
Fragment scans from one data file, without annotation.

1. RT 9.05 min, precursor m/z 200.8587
# Large (> 25 %)
99.9258, 200.8590
# Small (≤ 25 %)
115.9207, 116.9208, 180.9903

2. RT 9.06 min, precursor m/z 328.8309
# Large (> 25 %)
99.9259, 115.9208, 116.9286

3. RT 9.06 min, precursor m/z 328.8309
# Large (> 25 %)
99.9258, 115.9207, 116.9285

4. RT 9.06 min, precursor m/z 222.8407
# Large (> 25 %)
99.9258, 199.8509, 222.8408

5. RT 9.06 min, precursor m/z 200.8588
# Large (> 25 %)
99.9259, 200.8591
# Small (≤ 25 %)
115.9208, 116.9209, 180.9906

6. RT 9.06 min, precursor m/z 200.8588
# Large (> 25 %)
99.9256, 200.8588
# Small (≤ 25 %)
115.9205, 116.9206, 180.9903

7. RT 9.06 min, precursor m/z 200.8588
# Large (> 25 %)
99.9258, 200.8590
# Small (≤ 25 %)
115.9207, 116.9208, 180.9904

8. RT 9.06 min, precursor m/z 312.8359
# Large (> 25 %)
115.9208, 144.9235
# Small (≤ 25 %)
99.9257, 200.8589, 222.8409, 292.9831

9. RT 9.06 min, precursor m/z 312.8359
# Large (> 25 %)
115.9206, 144.9233
# Small (≤ 25 %)
200.8586, 222.8405, 292.9832

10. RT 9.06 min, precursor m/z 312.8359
# Large (> 25 %)
115.9208, 144.9236
# Small (≤ 25 %)
200.8589, 222.8409, 292.9834

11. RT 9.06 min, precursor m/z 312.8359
# Large (> 25 %)
115.9208, 144.9235
# Small (≤ 25 %)
99.9257, 200.8589, 222.8409, 292.9831

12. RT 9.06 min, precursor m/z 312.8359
# Large (> 25 %)
115.9207, 144.9234
# Small (≤ 25 %)
200.8587, 222.8406, 292.9831

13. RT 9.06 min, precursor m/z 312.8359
# Large (> 25 %)
115.9208, 144.9235
# Small (≤ 25 %)
200.8589, 222.8409, 292.9834

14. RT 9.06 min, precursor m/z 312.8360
# Large (> 25 %)
312.8360
# Small (≤ 25 %)
200.8588, 201.8590, 310.8416

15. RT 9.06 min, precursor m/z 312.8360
# Large (> 25 %)
115.9208, 144.9236
# Small (≤ 25 %)
99.9257, 200.8589, 222.8408, 292.9835

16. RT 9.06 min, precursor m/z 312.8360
# Large (> 25 %)
115.9207, 144.9235
# Small (≤ 25 %)
200.8589, 222.8410, 292.9832

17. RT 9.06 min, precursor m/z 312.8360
# Large (> 25 %)
115.9209, 144.9236
# Small (≤ 25 %)
200.8590, 222.8411, 292.9833

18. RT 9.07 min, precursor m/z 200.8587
# Large (> 25 %)
99.9257, 200.8587
# Small (≤ 25 %)
115.9206, 116.9207, 180.9902

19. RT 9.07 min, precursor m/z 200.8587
# Large (> 25 %)
99.9258, 200.8591
# Small (≤ 25 %)
115.9207, 116.9208, 180.9906

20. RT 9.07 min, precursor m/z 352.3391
# Large (> 25 %)
75.0261, 91.0574, 93.0367, 329.3231, 352.3391
# Small (≤ 25 %)
59.0313, 61.0106, 73.0468, 77.0417, 97.1012, 105.0730, 119.0888, 145.1044

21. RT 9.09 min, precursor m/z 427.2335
# Large (> 25 %)
427.2340
# Small (≤ 25 %)
99.9257, 115.9206, 173.9443, 174.9521, 176.8950, 177.9029, 194.9055, 342.9794, 412.2106

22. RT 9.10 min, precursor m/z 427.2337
# Large (> 25 %)
427.2336

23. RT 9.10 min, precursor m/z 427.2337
# Large (> 25 %)
427.2342
# Small (≤ 25 %)
99.9259, 115.9208, 173.9447, 174.9525, 176.8954, 177.9032, 194.9060, 342.9797, 412.2105

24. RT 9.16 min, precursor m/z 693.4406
# Large (> 25 %)
115.9205, 116.9283, 355.1581, 693.4411
# Small (≤ 25 %)
99.9256, 281.2487, 381.1737, 383.1893, 411.1843

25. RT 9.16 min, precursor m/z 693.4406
# Large (> 25 %)
693.4407
# Small (≤ 25 %)
355.1580, 383.1892

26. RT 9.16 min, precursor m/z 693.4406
# Large (> 25 %)
99.9258, 115.9208, 355.1581, 693.4407
# Small (≤ 25 %)
116.9286, 281.2480, 381.1738, 383.1895, 411.1840

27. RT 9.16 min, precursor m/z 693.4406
# Large (> 25 %)
99.9258, 115.9207, 116.9286, 355.1584, 383.1897, 693.4407

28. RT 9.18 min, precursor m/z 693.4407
# Large (> 25 %)
99.9258, 115.9208, 116.9286, 355.1582, 693.4406
# Small (≤ 25 %)
381.1740, 383.1891, 411.1842

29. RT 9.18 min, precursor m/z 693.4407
# Large (> 25 %)
99.9258, 115.9208, 355.1581, 383.1896, 693.4409
# Small (≤ 25 %)
116.9286

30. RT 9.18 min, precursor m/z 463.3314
# Large (> 25 %)
251.0814, 463.3320
# Small (≤ 25 %)
239.0813, 350.1987, 351.2063, 364.2101

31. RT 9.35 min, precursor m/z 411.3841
# Large (> 25 %)
411.3840

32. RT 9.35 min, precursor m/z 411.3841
# Large (> 25 %)
411.3843
# Small (≤ 25 %)
365.3785

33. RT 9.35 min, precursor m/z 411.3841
# Large (> 25 %)
411.3847
# Small (≤ 25 %)
365.3789

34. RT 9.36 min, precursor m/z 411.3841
# Large (> 25 %)
411.3845
# Small (≤ 25 %)
365.3788

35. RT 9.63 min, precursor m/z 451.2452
# Large (> 25 %)
451.2452

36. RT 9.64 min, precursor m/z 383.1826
# Large (> 25 %)
383.1827

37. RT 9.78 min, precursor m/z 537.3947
# Large (> 25 %)
537.3947

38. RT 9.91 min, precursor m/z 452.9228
# Large (> 25 %)
115.9208, 116.9285
# Small (≤ 25 %)
99.9258, 100.9336, 112.9857, 113.9263, 116.9210, 117.9286, 132.9236, 134.8948, 144.9236, 183.9345

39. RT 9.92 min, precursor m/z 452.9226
# Large (> 25 %)
112.9858, 180.9732, 248.9605, 316.9476

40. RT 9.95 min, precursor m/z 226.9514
# Large (> 25 %)
90.9766, 101.0709, 110.0200, 139.9879, 144.9821, 146.9803, 182.9851, 226.9514
# Small (≤ 25 %)
88.0757, 88.1121, 107.9668, 111.0202, 116.1069, 125.1073, 129.9875, 136.0216, 138.9953, 141.9834, 158.9640, 170.0963, 184.9855, 216.9226

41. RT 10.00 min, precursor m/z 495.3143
# Large (> 25 %)
495.3147
# Small (≤ 25 %)
99.9258, 115.9207, 116.9286

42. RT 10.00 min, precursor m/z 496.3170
# Large (> 25 %)
496.3173
# Small (≤ 25 %)
99.9257, 100.9259, 115.9206, 116.9286, 117.9285

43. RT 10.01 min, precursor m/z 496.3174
# Large (> 25 %)
496.3175
# Small (≤ 25 %)
493.3203

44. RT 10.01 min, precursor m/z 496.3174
# Large (> 25 %)
496.3181
# Small (≤ 25 %)
99.9258, 100.9260, 115.9208, 116.9287, 117.9287

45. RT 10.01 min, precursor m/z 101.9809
# Large (> 25 %)
99.9258
# Small (≤ 25 %)
80.0116, 84.9905, 97.9313, 98.9391, 98.9490, 101.9809

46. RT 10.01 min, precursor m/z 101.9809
# Large (> 25 %)
100.9260, 101.9240

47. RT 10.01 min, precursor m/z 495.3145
# Large (> 25 %)
495.3148
# Small (≤ 25 %)
99.9258, 115.9207, 116.9286

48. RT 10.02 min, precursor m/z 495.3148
# Large (> 25 %)
495.3152
# Small (≤ 25 %)
99.9259, 115.9209, 116.9287

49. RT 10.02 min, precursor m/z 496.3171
# Large (> 25 %)
496.3175
# Small (≤ 25 %)
99.9257, 100.9259, 115.9207, 116.9286, 117.9285

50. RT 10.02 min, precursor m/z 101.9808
# Large (> 25 %)
100.9260, 101.9240

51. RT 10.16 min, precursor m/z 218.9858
# Large (> 25 %)
112.9857, 115.9208, 116.9285
# Small (≤ 25 %)
99.9258, 100.9336, 102.9568, 113.9263, 116.9210, 117.9191, 117.9286, 132.8679, 132.9235, 134.8652, 134.8947, 136.8916, 144.9234, 180.9729

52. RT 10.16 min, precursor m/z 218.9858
# Large (> 25 %)
218.9870
# Small (≤ 25 %)
92.9280, 198.9822

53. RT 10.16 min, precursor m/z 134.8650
# Large (> 25 %)
134.8657
# Small (≤ 25 %)
99.9257, 117.9183

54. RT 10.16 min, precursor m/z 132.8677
# Large (> 25 %)
132.8676

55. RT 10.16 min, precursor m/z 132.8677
# Large (> 25 %)
115.9207, 132.8679

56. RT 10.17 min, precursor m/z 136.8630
# Large (> 25 %)
136.8630, 136.8918

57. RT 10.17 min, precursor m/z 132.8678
# Large (> 25 %)
115.9207, 132.8679

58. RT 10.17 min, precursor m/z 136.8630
# Large (> 25 %)
112.9857, 115.9207, 116.9284
# Small (≤ 25 %)
99.9257, 100.9335, 102.9568, 113.9262, 116.9210, 117.9286, 132.8679, 132.9235, 134.8653, 134.8947

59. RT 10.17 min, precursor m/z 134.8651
# Large (> 25 %)
134.8653

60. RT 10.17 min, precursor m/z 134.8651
# Large (> 25 %)
134.8658
# Small (≤ 25 %)
99.9256, 117.9185

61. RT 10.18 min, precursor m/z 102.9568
# Large (> 25 %)
101.9239

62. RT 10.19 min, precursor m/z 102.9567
# Large (> 25 %)
102.9567

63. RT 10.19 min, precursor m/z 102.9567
# Large (> 25 %)
101.9239
